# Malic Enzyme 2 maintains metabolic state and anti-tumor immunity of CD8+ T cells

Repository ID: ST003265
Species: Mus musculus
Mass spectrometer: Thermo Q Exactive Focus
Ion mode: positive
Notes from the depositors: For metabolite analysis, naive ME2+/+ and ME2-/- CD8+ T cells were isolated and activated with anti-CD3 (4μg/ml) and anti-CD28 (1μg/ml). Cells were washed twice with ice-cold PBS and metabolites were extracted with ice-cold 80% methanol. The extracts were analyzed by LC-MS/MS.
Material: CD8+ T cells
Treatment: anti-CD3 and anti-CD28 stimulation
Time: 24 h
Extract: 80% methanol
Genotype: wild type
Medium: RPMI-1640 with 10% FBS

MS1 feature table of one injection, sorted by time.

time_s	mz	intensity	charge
1190	98.071	2.4e5	-
1192	181.028	2.0e6	-
1194	166.052	4.9e5	-
1195	217.107	4.6e5	-
1196	166.054	2.6e5	-
1201	217.107	4.8e5	-
1202	88.076	1.4e6	-
1207	124.024	1.6e6	-
1207	176.023	4.8e5	-
1209	183.061	4.7e5	-
1210	144.033	7.8e5	-
1210	143.036	6.5e5	-
1211	180.978	7.1e5	-
1212	98.975	1.9e6	-
1212	160.045	9.1e5	-
1212	143.038	2.3e5	-
1213	244.049	1.5e5	-
1222	282.014	1.6e5	-
1222	300.024	1.5e5	-
1226	98.975	1.9e6	-
1226	218.034	6.1e5	-
1226	125.025	2.3e5	-
1227	217.107	4.8e5	-
1227	284.047	1.4e5	-
1231	217.107	4.5e5	-
1232	162.043	1.5e5	-
1234	165.001	1.3e5	-
1235	98.975	1.8e6	-
1235	146.918	1.5e5	-
1236	98.071	3.5e5	-
1236	183.011	1.4e5	-
1238	186.043	4.6e5	-
1239	126.022	2.6e5	-
1244	217.107	4.9e5	-
1244	161.046	1.3e5	-
1249	245.175	2.8e5	1
1249	143.019	1.5e5	-
1251	204.054	2.3e5	-
1253	217.107	4.8e5	-
1255	343.646	4.9e5	-
1256	203.057	1.8e5	-
1257	185.049	2.2e5	-
1258	343.145	1.9e6	1
1258	685.282	4.2e5	1
1260	185.046	4.3e5	-
1260	195.018	2.8e5	-
1264	217.107	5.0e5	-
1268	203.040	2.3e5	-
1269	114.091	1.4e6	-
1270	217.107	4.6e5	-
1272	202.056	1.4e6	-
1272	177.007	1.3e6	-
1272	179.040	4.3e5	-
1272	196.918	1.9e5	-
1273	88.076	1.6e6	-
1276	119.019	1.4e5	-
1284	217.107	5.0e5	-
1284	221.033	4.0e5	-
1285	114.091	1.5e6	-
1285	237.028	2.2e5	-
1285	221.051	2.0e5	-
1285	163.027	1.3e5	-
1287	161.029	8.3e5	1
1291	219.000	1.2e5	-
1292	158.996	8.5e5	-
1292	217.107	4.5e5	-
1292	219.018	3.8e5	-
1293	162.030	1.4e5	-
1295	88.076	1.6e6	-
1295	73.076	1.9e5	-
1298	161.029	7.0e5	-
1298	217.107	4.9e5	-
1299	98.975	1.3e6	-
1299	115.039	1.2e5	-
1300	158.012	2.4e6	-
1301	217.107	4.5e5	-
1311	119.086	1.8e6	-
1311	217.107	5.1e5	-
1313	184.045	2.3e6	-
1318	119.086	1.7e6	-
1320	73.076	1.5e5	-
1322	142.035	2.4e6	-
1322	184.045	2.1e6	-
1322	158.012	2.0e6	-
1325	217.107	5.3e5	-
1326	119.086	1.8e6	-
1328	237.010	3.9e5	-
1330	119.086	1.9e6	-
1331	217.107	4.6e5	-
1336	88.076	1.6e6	-
1338	119.086	1.9e6	-
1338	171.102	1.5e5	-
1343	98.071	6.8e5	-
1343	73.076	2.3e5	-
1345	142.035	2.0e6	-
1345	217.107	5.0e5	-
1345	223.096	1.4e5	-
1346	161.060	2.8e5	-
1346	163.042	1.1e5	-
1348	254.975	3.5e5	-
1348	173.081	1.5e5	-
1349	161.029	4.9e5	-
1357	220.991	1.3e5	-
1359	217.107	4.7e5	-
1362	119.086	2.1e6	-
1362	161.029	4.8e5	-
1368	217.107	4.5e5	-
1370	282.048	1.5e5	-
1370	142.035	1.7e6	-
1374	240.998	3.2e5	-
1374	146.118	1.2e5	-
1376	161.029	4.3e5	-
1377	217.107	5.1e5	-
1380	79.021	4.4e5	-
1382	217.107	4.7e5	-
1386	115.039	1.1e5	-
1387	283.045	1.3e5	-
1389	97.040	1.4e5	-
1391	73.076	2.6e5	-
1395	114.091	1.6e6	-
1398	119.085	2.0e6	-
1404	119.085	1.9e6	-
1411	119.085	1.9e6	-
1412	161.029	3.9e5	-
1415	114.091	1.5e6	-
1415	161.029	3.6e5	-
1420	287.222	4.0e5	-
1422	161.029	3.8e5	-
1423	217.107	4.8e5	-
1426	217.107	4.7e5	-
1428	129.052	1.1e5	-
1429	114.091	1.5e6	-
1429	217.107	4.8e5	-
1430	119.086	2.0e6	-
1430	161.029	4.3e5	-
1431	88.076	1.5e6	-
1431	462.147	4.7e5	-
1431	176.998	1.8e5	-
1431	446.119	1.2e5	-
1432	429.089	1.2e5	-
1435	113.060	1.1e5	-
1436	327.008	2.7e5	-
1437	161.029	3.6e5	-
1438	200.201	1.3e5	-
1439	119.085	2.0e6	-
1451	183.101	1.4e5	-
1454	73.076	3.1e5	-
1456	119.086	2.1e6	-
1458	111.117	3.5e5	-
1459	195.065	4.7e5	-
1459	217.107	4.6e5	-
1465	289.199	1.4e5	-
1467	73.076	3.2e5	-
1467	164.995	2.0e5	-
1471	464.143	1.1e5	-
1472	698.255	1.1e5	-
1476	119.086	2.0e6	-
1477	161.029	3.2e5	-
1479	215.093	2.0e5	-
1480	177.055	2.8e5	-
1484	73.076	2.9e5	-
1487	151.112	1.1e5	-
1488	158.027	2.1e5	-
1490	331.002	1.1e5	-
1491	316.979	3.9e5	-
1492	240.001	4.8e5	-
1493	359.025	1.7e5	-
1493	115.075	1.2e5	-
1494	281.048	1.6e6	-
1494	81.070	1.5e5	-
1495	242.973	1.4e5	-
1497	135.102	1.4e5	-
1498	288.196	5.7e5	-
1498	199.169	5.4e5	-
1498	304.248	4.1e5	-
1498	772.274	1.6e5	1
1498	95.049	2.2e5	-
1498	240.005	1.6e5	-
1498	167.107	1.4e5	-
1499	107.967	2.0e5	-
1499	114.066	1.8e5	-
1499	99.044	1.4e5	-
1500	119.085	2.2e6	1
1500	214.090	1.8e6	-
1500	89.071	9.4e5	-
1500	143.013	6.3e5	-
1500	162.024	4.1e5	-
1500	445.120	3.6e5	-
1500	179.070	2.8e5	-
1500	127.087	1.2e5	-
1500	957.338	1.1e5	-
1500	188.164	1.1e5	-
1501	85.076	6.2e5	-
1501	86.060	5.8e5	-
1501	75.055	4.2e5	-
1501	119.081	2.8e5	-
1501	87.092	2.6e5	-
1501	102.055	2.2e5	-
1501	156.077	2.1e5	-
1501	299.058	1.8e5	-
